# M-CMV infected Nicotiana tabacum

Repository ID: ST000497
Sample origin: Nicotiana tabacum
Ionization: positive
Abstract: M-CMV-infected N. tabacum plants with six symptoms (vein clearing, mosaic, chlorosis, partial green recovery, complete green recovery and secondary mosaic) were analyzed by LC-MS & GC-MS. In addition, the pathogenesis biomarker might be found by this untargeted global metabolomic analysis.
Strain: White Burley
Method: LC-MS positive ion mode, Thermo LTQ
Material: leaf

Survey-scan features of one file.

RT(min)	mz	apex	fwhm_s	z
5.16	728.9	1.1e4	6	-
5.16	888.7	9.8e3	10	-
5.17	340.3	5.3e4	3	-
5.17	275.3	3.0e4	2	1
5.17	341.3	3.0e4	2	-
5.17	780.7	2.6e4	9	-
5.17	883.0	1.6e4	4	-
5.17	325.3	1.3e4	3	-
5.17	966.7	1.3e4	1	1
5.17	702.6	1.1e4	4	-
5.17	771.6	1.0e4	9	-
5.17	709.3	1.0e4	5	-
5.17	576.6	1.0e4	4	-
5.18	367.4	1.9e4	3	-
5.18	385.4	1.3e4	4	-
5.18	804.7	9.6e3	4	-
5.19	328.3	3.2e4	5	-
5.19	630.2	2.4e4	3	1
5.19	635.5	2.3e4	3	1
5.19	694.1	1.3e4	3	-
5.19	721.5	4.3e4	2	1
5.19	773.8	2.9e4	14	1
5.19	409.5	2.8e4	3	-
5.19	105.0	2.6e4	13	-
5.19	387.5	2.6e4	2	-
5.19	717.2	2.4e4	5	-
5.19	469.6	2.3e4	2	-
5.19	243.4	2.3e4	3	-
5.19	413.4	2.2e4	15	-
5.19	464.3	2.1e4	2	1
5.19	238.3	1.5e4	4	-
5.19	405.1	1.0e4	4	-
5.19	266.2	1.0e4	4	-
5.20	489.5	4.6e4	1	1
5.20	310.2	4.4e4	2	-
5.20	294.2	4.1e4	4	-
5.20	484.3	3.5e4	2	-
5.20	715.7	3.0e4	6	-
5.20	768.5	2.9e4	8	1
5.20	716.6	2.3e4	6	-
5.20	315.3	2.2e4	2	-
5.20	368.6	2.1e4	3	-
5.20	228.2	1.9e4	4	-
5.20	299.3	1.7e4	4	-
5.20	883.4	1.4e4	4	-
5.20	879.4	1.3e4	2	-
5.20	760.6	1.2e4	8	-
5.20	597.4	1.0e4	4	-
5.21	682.3	4.9e4	3	-
5.21	263.3	4.5e4	2	1
5.21	375.4	4.4e4	4	-
5.21	591.6	3.2e4	2	1
5.21	249.3	2.9e4	3	-
5.21	265.2	2.0e4	5	-
5.21	294.4	1.9e4	4	-
5.21	259.3	1.0e4	9	-
5.21	455.4	1.0e4	13	-
5.22	699.7	5.9e4	4	-
5.22	731.7	3.2e4	4	1
5.22	980.4	1.7e4	4	-
5.22	429.4	1.5e4	5	-
5.22	141.1	1.4e4	5	-
5.22	327.3	2.7e4	5	-
5.22	781.7	1.5e4	8	-
5.23	95.4	4.7e4	7	-
5.23	457.3	4.0e4	3	-
5.23	229.2	2.8e4	3	-
5.23	373.5	1.9e4	7	-
5.23	862.7	1.6e4	4	-
5.23	561.3	9.8e3	3	-
5.23	880.3	2.2e4	7	-
5.23	988.3	1.9e4	3	-
5.23	801.0	1.7e4	4	-
5.23	799.8	1.6e4	5	-
5.23	401.4	1.5e4	7	-
5.23	719.6	1.5e4	8	1
5.23	788.5	1.0e4	2	-
5.23	578.9	1.0e4	3	-
5.24	397.3	3.0e4	2	-
5.24	358.4	2.4e4	2	-
5.24	363.4	2.0e4	3	-
5.24	864.9	1.6e4	5	-
5.24	382.5	1.6e4	4	-
5.24	650.0	1.5e4	2	-
5.24	863.9	1.4e4	5	-
5.24	725.5	1.4e4	6	-
5.24	833.8	1.4e4	5	-
5.24	383.3	1.3e4	2	-
5.24	884.6	9.5e3	10	-
5.25	297.4	4.8e4	2	-
5.25	645.0	2.4e4	1	-
5.25	311.4	1.6e4	2	-
5.25	414.4	1.5e4	4	-
5.25	623.5	1.3e4	5	-
5.25	629.6	1.2e4	12	-
5.25	601.6	1.2e4	11	-
5.25	403.6	1.1e4	5	-
5.25	859.8	1.1e4	6	-
5.25	628.6	1.0e4	3	-
5.25	763.9	1.0e4	2	-
5.25	642.0	9.5e3	3	-
5.26	721.5	4.2e4	2	-
5.26	294.2	3.5e4	2	-
5.26	277.3	2.3e4	2	-
5.26	738.5	2.2e4	6	-
5.26	260.3	1.6e4	7	-
5.26	266.3	9.8e3	9	-
5.26	354.5	3.2e4	3	-
5.26	306.3	2.9e4	2	-
5.26	729.5	2.9e4	3	1
5.26	236.3	2.9e4	2	-
5.26	607.6	2.4e4	4	1
5.26	483.5	2.3e4	2	-
5.26	724.4	1.8e4	5	-
5.26	605.8	9.8e3	6	-
5.27	289.3	5.7e4	2	-
5.27	665.6	4.9e4	2	-
5.27	739.3	3.7e4	2	1
5.27	122.3	2.4e4	4	-
5.27	638.5	2.2e4	3	-
5.27	307.3	2.0e4	3	-
5.27	196.3	1.6e4	2	-
5.27	262.2	1.4e4	5	-
5.27	915.2	1.4e4	4	-
5.27	412.5	1.3e4	5	-
5.27	705.7	1.2e4	4	-
5.27	226.4	1.2e4	3	-
5.27	811.6	1.2e4	5	-
5.27	261.3	9.6e3	6	-
5.28	681.8	5.4e4	4	-
5.28	429.3	1.3e4	2	-
5.28	274.4	1.2e4	4	-
5.28	625.6	9.9e3	10	-
5.28	717.7	1.7e4	3	-
5.28	410.7	1.7e4	2	-
5.28	428.3	1.5e4	3	-
5.28	430.3	1.1e4	6	-
5.28	427.4	1.1e4	11	-
5.29	389.5	3.6e4	3	-
5.29	723.6	3.2e4	2	-
5.29	679.8	2.3e4	3	1
5.29	383.5	2.1e4	4	-
5.29	718.2	2.0e4	3	-
5.29	390.6	1.7e4	4	-
5.29	745.6	1.3e4	4	-
5.29	270.3	1.2e4	9	-
5.29	760.2	9.5e3	7	1
5.30	695.7	2.7e4	4	-
5.30	526.8	2.5e4	3	-
5.30	889.1	1.2e4	2	-
5.30	920.7	1.1e4	3	-
5.30	871.8	1.9e4	3	-
5.30	834.7	1.5e4	8	-
5.30	101.0	1.5e4	10	-
5.30	713.9	1.4e4	8	-
5.30	276.2	1.4e4	9	-
5.30	334.3	1.3e4	4	-
5.30	536.1	1.2e4	5	-
5.30	196.1	1.1e4	4	-
5.31	314.2	3.1e4	2	-
5.31	327.3	3.1e4	2	-
5.31	299.6	1.8e4	2	-
5.31	743.5	1.7e4	2	-
5.31	537.4	1.1e4	7	-
5.31	864.6	1.0e4	3	-
5.32	220.2	3.4e4	2	-
5.32	618.7	2.9e4	2	1
5.32	601.2	1.8e4	3	-
5.32	865.4	1.2e4	4	-
5.32	644.8	1.1e4	11	-
5.32	904.5	1.0e4	10	-
5.32	149.1	4.0e4	3	-
5.32	522.9	3.7e4	1	-
5.32	571.8	2.3e4	2	-
5.32	294.3	2.1e4	4	-
5.32	497.5	1.6e4	3	-
5.32	594.7	1.2e4	3	-
5.32	806.9	1.1e4	7	-
5.33	313.2	1.9e4	2	-
5.33	687.6	1.2e4	3	1
5.33	352.0	1.2e4	3	-
5.33	583.5	1.1e4	3	-
5.34	296.1	5.5e4	4	-
5.34	306.2	3.3e4	2	-
5.34	227.1	2.9e4	20	-
5.34	368.6	2.0e4	3	-
5.34	440.8	1.8e4	3	-
5.34	867.7	1.4e4	4	-
5.34	860.8	1.3e4	5	-
5.34	351.4	1.2e4	6	-
5.34	815.4	1.1e4	3	-
5.34	587.1	1.1e4	5	-
5.34	647.7	1.0e4	14	-
5.35	554.8	5.2e4	2	-
5.35	882.0	3.9e4	6	1
5.35	639.6	2.4e4	11	-
5.35	673.6	2.1e4	2	-
5.35	570.9	1.7e4	2	-
5.35	674.7	1.5e4	2	-
5.35	775.9	1.1e4	17	-
